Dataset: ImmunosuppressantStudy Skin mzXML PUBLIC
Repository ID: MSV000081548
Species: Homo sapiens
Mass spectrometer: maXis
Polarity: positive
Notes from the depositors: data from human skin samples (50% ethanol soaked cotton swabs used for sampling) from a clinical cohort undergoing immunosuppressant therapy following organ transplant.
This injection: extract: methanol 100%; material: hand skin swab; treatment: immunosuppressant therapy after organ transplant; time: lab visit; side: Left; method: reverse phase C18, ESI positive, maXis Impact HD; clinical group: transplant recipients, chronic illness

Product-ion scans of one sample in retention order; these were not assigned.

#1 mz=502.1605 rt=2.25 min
- over 50%: 502.1605
- 15 to 50%: 317.0822	471.1069	185.0821	223.0918
- 4 to 15%: 369.1136	206.0506	207.0608	153.0586	235.0963

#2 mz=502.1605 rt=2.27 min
- over 50%: 502.1617
- 15 to 50%: 283.1565	317.0855	185.0768	471.1141
- 4 to 15%: 284.1551	241.1386	267.1218	256.0570	331.0861

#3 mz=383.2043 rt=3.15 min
- over 50%: 183.1496	156.1378
- 4 to 15%: 184.1529	381.1869	157.1399	381.2211	205.1338	265.1024
- up to 4%: 105.0217	199.1027

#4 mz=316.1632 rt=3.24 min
- over 50%: 107.0489
- 15 to 50%: 133.0646
- 4 to 15%: 108.0526	105.0725	183.0827	121.0660	219.0812	205.1257	125.0595	103.0548

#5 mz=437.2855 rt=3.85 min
- over 50%: 437.2864
- 15 to 50%: 435.2726	435.2375	251.1623
- 4 to 15%: 419.2807	377.1917	377.2235	181.0477	235.1326	207.0940

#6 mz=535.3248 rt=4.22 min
- over 50%: 535.3227
- 15 to 50%: 419.2402	533.3041	477.2820	267.1597	419.2085	209.0831	351.2133	421.2486	268.1548

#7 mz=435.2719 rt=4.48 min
- over 50%: 435.2705
- 15 to 50%: 433.2547
- 4 to 15%: 227.1232	189.1100	415.2615	111.0760	108.0515	335.1782	213.1088	232.1791

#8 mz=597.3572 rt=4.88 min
- over 50%: 597.3578
- 4 to 15%: 595.3445	409.2231	273.1094	579.3492	167.1091	283.1538	293.1802	183.1366	409.1869

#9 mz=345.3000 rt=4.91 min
- over 50%: 240.2325
- 15 to 50%: 241.2351
- 4 to 15%: 183.1740	109.1008
- up to 4%: 95.0845

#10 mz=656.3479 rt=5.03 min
- over 50%: 148.9884	331.1536
- 15 to 50%: 365.1336	332.1603	654.3475
- 4 to 15%: 383.1415	308.9606	347.1125	653.3577	149.9901

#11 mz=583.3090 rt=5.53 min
- over 50%: 503.3542
- 15 to 50%: 504.3573
- 4 to 15%: 505.3603	581.3636	399.2364	227.1250	581.3270	227.0625	153.0912	245.1355

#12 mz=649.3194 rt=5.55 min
- over 50%: 649.3198
- 4 to 15%: 529.3668	647.3999	549.3847	133.0882
- up to 4%: 327.2445	647.3373	209.1467	530.3716	121.1005

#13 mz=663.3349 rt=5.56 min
- over 50%: 663.3345
- 15 to 50%: 249.1115	475.2322	227.1256	437.2199	327.2538	184.0720
- 4 to 15%: 133.0856	163.1156	337.2717

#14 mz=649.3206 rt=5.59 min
- over 50%: 649.3201
- 4 to 15%: 529.3729	173.1255	184.0766	335.2201	549.3884	419.2760	548.3771	228.1292	209.1151

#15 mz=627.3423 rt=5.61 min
- over 50%: 547.3801
- 15 to 50%: 625.3215	227.1279	548.3868
- 4 to 15%: 189.1121	125.0952	211.0924	135.0829	439.2408	151.1123

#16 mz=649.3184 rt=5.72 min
- over 50%: 649.3187
- 4 to 15%: 549.3901	339.1599	529.3708	184.0702	381.1687	463.2209	365.1963	375.1458	437.2318

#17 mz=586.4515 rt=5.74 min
- over 50%: 503.3530
- 15 to 50%: 504.3605	227.1285	505.3595
- 4 to 15%: 123.0811	401.2218	347.2087	459.3344	161.1339	287.1688

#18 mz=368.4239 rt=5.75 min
- over 50%: 368.4263	268.2618
- 4 to 15%: 190.9525	269.2632	230.1453	231.9798	282.2845	95.1022	172.9522	179.1535

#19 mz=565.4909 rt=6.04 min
- over 50%: 294.2393
- 15 to 50%: 295.2402	272.2565
- 4 to 15%: 291.1933	293.2083	292.2050	379.2120	563.3167	357.2173	296.2452

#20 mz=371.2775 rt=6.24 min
- over 50%: 371.2767
- 15 to 50%: 369.4279
- 4 to 15%: 268.2609	368.4266
- up to 4%: 211.2037	269.2684	248.1150	233.0555	231.0926	103.9553

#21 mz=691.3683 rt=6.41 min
- over 50%: 691.3678
- 4 to 15%: 184.0748
- up to 4%: 571.4240	171.1111	153.1277	572.4344	125.0966	245.1381	589.4279	393.3118

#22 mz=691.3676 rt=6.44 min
- over 50%: 691.3668
- 4 to 15%: 571.4214
- up to 4%: 591.4393	189.1110	135.1199	201.1304	275.2056	227.1281	245.1443	437.2432

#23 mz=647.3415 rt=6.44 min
- over 50%: 647.3422
- 4 to 15%: 527.3912
- up to 4%: 317.1750	407.2895	147.0967	333.1666	475.3066	173.0892	89.0588	281.1421

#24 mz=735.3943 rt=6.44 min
- over 50%: 735.3959
- 4 to 15%: 227.1274	733.4174	184.0763	177.1150	635.4644	449.2448	633.4614	493.3466	720.4469

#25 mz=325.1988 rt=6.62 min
- over 50%: 186.2210
- 15 to 50%: 187.2256
- 4 to 15%: 267.1376	225.0893	305.1508	97.0995	107.0519	168.8341	198.2225	184.2058

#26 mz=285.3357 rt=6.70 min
- over 50%: 285.3349
- 15 to 50%: 93.0645	163.0750	141.0731	121.1076	253.1321

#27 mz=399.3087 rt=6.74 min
- over 50%: 399.3082
- 15 to 50%: 296.2933
- up to 4%: 297.2907	142.9431	296.2365	397.2085	283.2664	81.0694	288.0761	310.3052

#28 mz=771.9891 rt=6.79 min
- over 50%: 283.2632
- 15 to 50%: 284.2657	677.4811	133.0866
- 4 to 15%: 177.1104	678.4869	481.2615	255.2298	375.1941	349.1829

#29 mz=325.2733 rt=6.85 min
- over 50%: 186.2231
- 15 to 50%: 186.1901	148.1174	173.1042	175.1039	111.0759	187.2012	197.1386
- 4 to 15%: 95.0863	106.0774

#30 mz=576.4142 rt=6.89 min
- over 50%: 576.4147
- 4 to 15%: 573.3009	574.3711	397.3423
- up to 4%: 262.1501	526.3416	201.0979	365.2753	283.2620	136.1238

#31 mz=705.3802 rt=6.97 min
- over 50%: 705.3824
- 4 to 15%: 703.4370	703.4493	293.2104	245.1360	184.0694	283.2648	189.1138	133.0870	605.4499

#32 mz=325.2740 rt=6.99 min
- over 50%: 186.2215
- 15 to 50%: 186.1845
- 4 to 15%: 233.0186	191.1015	135.1198	170.9600	112.0837	184.2050	136.0918	187.2291

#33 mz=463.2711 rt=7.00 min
- over 50%: 383.3131
- 15 to 50%: 385.3223	384.3127
- 4 to 15%: 345.0640	289.1043	144.0929	201.1660	135.1267	286.2434	409.1836

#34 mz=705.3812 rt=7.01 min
- over 50%: 705.3832
- 4 to 15%: 227.1275	189.1071
- up to 4%: 184.0721	231.1377	245.1441	191.1125	605.4572	415.2334	125.0971

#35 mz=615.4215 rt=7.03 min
- over 50%: 615.4166
- 15 to 50%: 283.2619	497.3862	249.1664	135.0766	121.0991	275.0478	245.2213	317.1619	439.3102

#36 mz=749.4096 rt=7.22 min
- over 50%: 749.4083
- 4 to 15%: 649.4748	648.4689	747.4624
- up to 4%: 179.1042	629.4514	647.4654	565.4074	133.0855	147.1160

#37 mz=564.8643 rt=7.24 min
- over 50%: 283.2627
- 15 to 50%: 284.2654
- 4 to 15%: 155.0698	563.3521	177.1228	125.0593	562.4346	245.2290	310.3101	170.0419

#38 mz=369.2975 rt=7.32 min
- over 50%: 369.2972	324.3268
- 15 to 50%: 325.3287
- 4 to 15%: 268.2636	324.2750	221.2043	107.0889	137.1341	191.0876	254.2784

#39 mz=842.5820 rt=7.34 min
- over 50%: 283.2626
- 15 to 50%: 284.2664
- 4 to 15%: 311.2958	133.0866	788.4855	842.5787	155.0705
- up to 4%: 109.0246	825.5558	383.2159

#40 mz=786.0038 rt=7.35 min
- over 50%: 311.2948
- 15 to 50%: 312.2979
- 4 to 15%: 133.0862	177.1111	419.2268	113.0614	243.1238	283.2671	481.2599	89.0595

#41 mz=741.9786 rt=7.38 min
- over 50%: 311.2944
- 15 to 50%: 312.2985
- 4 to 15%: 177.1116	133.0848	349.1810	283.2614	221.1370	437.2357	350.3012
- up to 4%: 189.1097

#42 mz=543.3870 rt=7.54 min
- over 50%: 543.3862
- 4 to 15%: 264.1213	313.2718	165.1262	179.1061	541.3964	333.2415	413.2468	105.0689	215.1306

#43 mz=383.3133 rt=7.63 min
- over 50%: 383.3127
- up to 4%: 214.2540	177.1645	381.3204	181.0511	95.0856	159.1241	203.0712	279.1150	231.1435

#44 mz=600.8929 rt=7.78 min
- over 50%: 311.2946
- 15 to 50%: 312.2962
- 4 to 15%: 133.0844	159.1191	401.2381	89.0586	195.1001	123.0767	125.0961	425.3450

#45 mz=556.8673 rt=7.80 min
- over 50%: 311.2949
- 15 to 50%: 312.2993
- 4 to 15%: 349.1786	349.2697	133.0867	261.1357	177.1130	87.0444	554.4007	109.0983

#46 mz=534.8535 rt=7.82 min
- over 50%: 311.2938
- 15 to 50%: 312.2975
- 4 to 15%: 313.2734	205.0882	532.3748
- up to 4%: 121.1052	521.2554	99.0456	135.0455	143.1072

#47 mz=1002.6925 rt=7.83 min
- over 50%: 311.2943
- 15 to 50%: 312.2978
- 4 to 15%: 1002.6910	177.1108	133.0860	985.6696
- up to 4%: 155.0694

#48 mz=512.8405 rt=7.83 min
- over 50%: 311.2950
- 15 to 50%: 312.2973
- 4 to 15%: 121.0981	124.1257	339.2973	511.3318	477.2390	133.1074	167.1083	241.1375

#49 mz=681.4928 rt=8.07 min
- over 50%: 679.4398
- 15 to 50%: 227.1270	133.0856	551.3303	607.4033	495.2649	177.1145
- 4 to 15%: 608.3938	385.2358	496.2618

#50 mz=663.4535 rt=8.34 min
- over 50%: 495.2647	551.3283	663.4478
- 15 to 50%: 496.2703	607.3894	439.2039	661.4539	383.1427
- 4 to 15%: 184.0735	552.3317

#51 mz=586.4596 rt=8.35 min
- over 50%: 333.1667
- 15 to 50%: 149.0933	331.1486	293.1770	583.4160	195.0993	294.1812	221.1151	165.0879	138.0966

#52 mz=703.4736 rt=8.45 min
- over 50%: 703.4731
- 15 to 50%: 701.4998	249.1099
- 4 to 15%: 701.3917	543.3693	227.1281	447.2352	477.3453	417.2259	189.1116

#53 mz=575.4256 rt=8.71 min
- over 50%: 319.1879	575.4276
- 15 to 50%: 320.1903
- 4 to 15%: 573.4104	317.1739	109.1014	157.1059	291.1529	165.1668	293.1732

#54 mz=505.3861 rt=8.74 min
- over 50%: 505.3871
- 4 to 15%: 503.2649	151.0722	214.0863	256.1240	247.1496	123.1185	237.1653	115.0698	199.1676

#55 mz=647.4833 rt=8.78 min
- over 50%: 647.4838
- 15 to 50%: 391.2458	645.4680
- 4 to 15%: 644.4675	313.2770	317.1747	362.2020	119.0839	361.1984	563.4063

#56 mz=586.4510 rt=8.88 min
- over 50%: 411.3633	397.3467	412.3676
- 15 to 50%: 398.3506	317.1709	301.1392	303.1934	319.1859	305.1755	329.2061

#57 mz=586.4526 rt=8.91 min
- over 50%: 411.3630
- 15 to 50%: 412.3658	329.2093
- 4 to 15%: 319.1872	301.1735	397.3417	413.3694	303.1991	330.2135	583.4470

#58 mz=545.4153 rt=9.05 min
- over 50%: 261.1453
- 15 to 50%: 545.4129	263.1593	291.1952	543.3943
- 4 to 15%: 262.1496	233.1112	231.0987	236.1295	125.0947

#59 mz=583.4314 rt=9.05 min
- over 50%: 299.1619	581.4395	583.4332
- 15 to 50%: 300.1659	327.1896	301.1756
- 4 to 15%: 95.0516	199.1564	255.2327	149.0961

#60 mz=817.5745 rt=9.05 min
- over 50%: 817.5759	815.5638
- 15 to 50%: 283.2615	311.2927	814.5399	177.1091	133.0854	312.2937	814.5787	505.3549

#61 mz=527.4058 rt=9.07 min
- over 50%: 243.1343
- 15 to 50%: 527.4072	244.1382
- 4 to 15%: 245.1428	217.1171	241.1185	111.0778	99.1031	117.0690	193.0864

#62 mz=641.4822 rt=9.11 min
- over 50%: 385.2346
- 15 to 50%: 386.2386	387.2560
- 4 to 15%: 311.1975	385.1838	293.1757	331.1528	639.4576	111.0798	384.2225

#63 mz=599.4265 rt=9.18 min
- over 50%: 443.3501
- 15 to 50%: 444.3541	485.3621	599.4269	343.2247	597.4626	319.1836	315.1549
- 4 to 15%: 313.1428	217.1176

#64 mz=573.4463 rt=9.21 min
- over 50%: 261.1456	411.3608
- 15 to 50%: 412.3633	573.4479	262.1487
- 4 to 15%: 571.4276	413.3680	235.1267	275.1625	119.0838

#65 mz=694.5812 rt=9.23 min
- over 50%: 255.2307	227.1993
- 15 to 50%: 256.2341	694.5754	269.2455
- 4 to 15%: 413.2638	241.2119	257.2301	228.2002	151.1118

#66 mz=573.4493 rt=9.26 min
- over 50%: 261.1465	573.4438
- 15 to 50%: 275.1613	289.1795	262.1497	571.4311	281.2454
- 4 to 15%: 253.2111	317.2050	179.1458

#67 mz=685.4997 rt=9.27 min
- over 50%: 401.2301	685.4984
- 15 to 50%: 683.5733	683.4814	403.2495	309.2793	402.2344	399.2137	527.4079	361.2352

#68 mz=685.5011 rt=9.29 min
- over 50%: 401.2293	685.4986
- 15 to 50%: 399.2140	402.2340	683.4900	317.1712	403.2431
- 4 to 15%: 375.2161	682.5688	309.2746

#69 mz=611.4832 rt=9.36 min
- over 50%: 611.4843
- 4 to 15%: 327.1938	457.3647	329.2110	328.1949	283.2657	217.1189	329.1761	609.5180	343.2281

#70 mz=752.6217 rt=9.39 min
- over 50%: 255.2321	283.2630	227.2005
- 15 to 50%: 752.6154	256.2369	284.2640	269.2486
- 4 to 15%: 749.5552	228.2044	270.2462

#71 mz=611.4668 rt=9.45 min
- over 50%: 299.1655	611.4677
- 15 to 50%: 609.4689	327.1942	300.1738
- 4 to 15%: 525.4383	297.1508	105.0714	182.0990	195.0987

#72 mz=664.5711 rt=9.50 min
- over 50%: 255.2345	227.2014	283.2644
- 15 to 50%: 269.2495	664.5615	256.2383
- 4 to 15%: 284.2643	228.2061	125.0954	183.1007

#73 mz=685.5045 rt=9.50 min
- over 50%: 401.2323
- 15 to 50%: 685.5048	403.2480	402.2353	317.1754
- 4 to 15%: 682.5697	683.5153	404.2456	429.2659	153.0922

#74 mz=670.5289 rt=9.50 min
- over 50%: 670.5333	385.2377
- 4 to 15%: 386.2410	389.2312	413.2664	361.2354	668.1289	345.2440	667.7967	667.4898

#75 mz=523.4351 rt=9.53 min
- over 50%: 523.4357
- 4 to 15%: 293.1399	137.0581	207.0594	466.7386	123.0816	137.1254	101.0705	255.1511	146.0968

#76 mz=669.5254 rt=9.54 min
- over 50%: 385.2356	669.5172
- 15 to 50%: 667.7878	667.4663	386.2440	151.1133
- 4 to 15%: 261.1851	157.1059	373.2360	389.2340

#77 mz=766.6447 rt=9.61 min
- over 50%: 283.2652	255.2335
- 15 to 50%: 284.2677	269.2502	256.2375	227.2018
- 4 to 15%: 766.6396	764.5325	763.5843	485.2957

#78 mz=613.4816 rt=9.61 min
- over 50%: 301.1800
- 15 to 50%: 613.4816	329.2094	302.1801
- 4 to 15%: 611.4804	319.1913	309.2807	411.3577	341.2148	255.2370

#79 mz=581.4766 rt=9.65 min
- over 50%: 581.4778
- up to 4%: 578.6621	228.2048	284.2727	283.2681	181.0818	579.4912	323.1414	157.1126	256.2406

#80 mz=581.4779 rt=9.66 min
- over 50%: 581.4781
- up to 4%: 381.1895	134.0901	579.6728	159.1116	185.1428	300.1637	579.4467	150.0930	169.0577

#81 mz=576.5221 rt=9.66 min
- over 50%: 283.2643	235.1326	255.2345
- 15 to 50%: 227.2012	284.2691	269.2482	199.1692
- 4 to 15%: 236.1325	297.1352	195.1249

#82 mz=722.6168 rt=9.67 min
- over 50%: 283.2643	255.2332
- 15 to 50%: 284.2685	269.2486
- 4 to 15%: 227.2019	256.2362	722.6160	719.5524	241.2181	133.0874

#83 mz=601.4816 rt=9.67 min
- over 50%: 261.1484	309.2802
- 15 to 50%: 281.2513	343.2277	601.4808	344.2347	310.2824	262.1491	599.4613
- 4 to 15%: 311.2884

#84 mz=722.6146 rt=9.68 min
- over 50%: 283.2650
- 15 to 50%: 255.2339	284.2676
- 4 to 15%: 719.5547	256.2374	227.2019	269.2506	285.2707	464.3242	719.4872

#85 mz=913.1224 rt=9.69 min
- over 50%: 283.2651
- 15 to 50%: 284.2677
- 4 to 15%: 255.2346	133.0857	909.6450	909.6030	285.2673	629.4068	349.2012	910.6550

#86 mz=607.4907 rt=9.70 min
- over 50%: 607.4927
- 4 to 15%: 353.2491	351.2306	604.4163	351.1707	83.0215	203.1387
- up to 4%: 311.2707	305.0934	299.1665

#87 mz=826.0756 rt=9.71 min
- over 50%: 283.2654
- 15 to 50%: 284.2679	823.6227	255.2326	269.2482
- 4 to 15%: 822.6383	285.2722	177.1119	256.2340	487.3051

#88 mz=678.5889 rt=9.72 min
- over 50%: 283.2654	255.2339
- 15 to 50%: 284.2668	269.2491	256.2356
- 4 to 15%: 227.2015	678.5867	311.2964	675.5150	229.2166

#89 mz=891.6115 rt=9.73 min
- over 50%: 283.2644
- 15 to 50%: 284.2692
- 4 to 15%: 309.2798	481.2617	888.6599	109.1025	438.2436	285.2737	437.2392	239.2383

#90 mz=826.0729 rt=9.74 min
- over 50%: 283.2654
- 15 to 50%: 255.2333	284.2692
- 4 to 15%: 311.2954	823.6074	297.2808	95.0854	471.3772	133.0882	301.1753

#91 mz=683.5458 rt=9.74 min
- over 50%: 683.5455
- 4 to 15%: 403.2426	117.0908	345.2089	385.2354	283.2649	681.5692	175.1352	151.1120	681.5562

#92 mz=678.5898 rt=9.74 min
- over 50%: 283.2648
- 15 to 50%: 255.2332	284.2681	269.2473
- 4 to 15%: 676.5155	227.2022	675.5132	133.1049	285.2682	233.1745

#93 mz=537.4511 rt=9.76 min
- over 50%: 537.4515
- 4 to 15%: 264.2735	282.2817	252.2707	267.1617	520.5734	95.0892	191.0199	256.2325	255.2590

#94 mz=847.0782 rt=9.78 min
- over 50%: 283.2638
- 15 to 50%: 284.2686
- 4 to 15%: 843.6356	844.6412	311.3022	437.2451	481.2614	177.1118	189.1283	281.2513

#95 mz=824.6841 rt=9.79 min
- over 50%: 283.2647
- 15 to 50%: 255.2332	284.2686
- 4 to 15%: 824.6855	269.2478	256.2376	177.1141	227.2003
- up to 4%: 135.1187	822.6461

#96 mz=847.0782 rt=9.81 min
- over 50%: 283.2643
- 15 to 50%: 309.2816	284.2677	844.6231	843.6647	844.6484
- 4 to 15%: 133.0859	843.6170	844.5734	311.2970

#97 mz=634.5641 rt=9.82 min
- over 50%: 283.2651
- 15 to 50%: 255.2354	284.2671	227.2008	269.2466	320.1949	319.1899
- 4 to 15%: 347.2180	632.4944	209.0806

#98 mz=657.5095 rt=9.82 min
- over 50%: 317.1742
- 15 to 50%: 657.5071	309.2806	318.1759
- 4 to 15%: 361.2371	655.4939	655.5397	343.2257	654.5337	371.2594

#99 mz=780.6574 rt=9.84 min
- over 50%: 283.2645	255.2330
- 15 to 50%: 284.2660	269.2472
- 4 to 15%: 780.6584	256.2350	469.2936	311.2956	177.1142	117.0918

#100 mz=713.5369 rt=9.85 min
- over 50%: 401.2333	713.5352
- 15 to 50%: 402.2357
- 4 to 15%: 455.3171	711.5598	317.1767	710.5664	711.5168	429.2663	399.2224

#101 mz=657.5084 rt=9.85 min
- over 50%: 317.1736
- 15 to 50%: 657.5094	309.2793	318.1769
- 4 to 15%: 311.2950	281.2488	655.4894	655.5256	319.1834	654.5305

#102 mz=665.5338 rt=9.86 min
- over 50%: 665.5344
- 15 to 50%: 663.5532
- 4 to 15%: 93.0668	495.2607	145.1002	310.2794	189.1282	383.2615	261.1886	283.2530

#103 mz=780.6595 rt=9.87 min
- over 50%: 283.2637
- 15 to 50%: 255.2330	284.2685
- 4 to 15%: 311.2966	777.6005	780.6596	269.2520	256.2381	469.2982	87.0442

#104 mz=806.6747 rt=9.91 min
- over 50%: 309.2810
- 15 to 50%: 283.2660	310.2852	281.2475	806.6649	803.5994	191.1465
- 4 to 15%: 177.1114	551.4577	804.6012

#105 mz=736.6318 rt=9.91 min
- over 50%: 283.2644	255.2329
- 4 to 15%: 284.2675	269.2470	256.2390	227.2020	736.6302	297.2835	451.2834	733.5728

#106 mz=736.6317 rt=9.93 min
- over 50%: 283.2643	255.2321
- 15 to 50%: 269.2496	284.2682
- 4 to 15%: 256.2366	311.2921	455.3195	270.2521	736.6314	411.3567

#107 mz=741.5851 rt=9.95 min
- over 50%: 741.5847
- 15 to 50%: 283.2640
- 4 to 15%: 226.9546	739.4929	433.2809	230.0952	307.2611	686.0560	435.2314	739.9966

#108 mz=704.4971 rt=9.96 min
- over 50%: 226.9536
- 15 to 50%: 158.9652	430.9127
- 4 to 15%: 498.9040	362.9252	90.9773	227.9574	184.8906	213.1175	291.0893
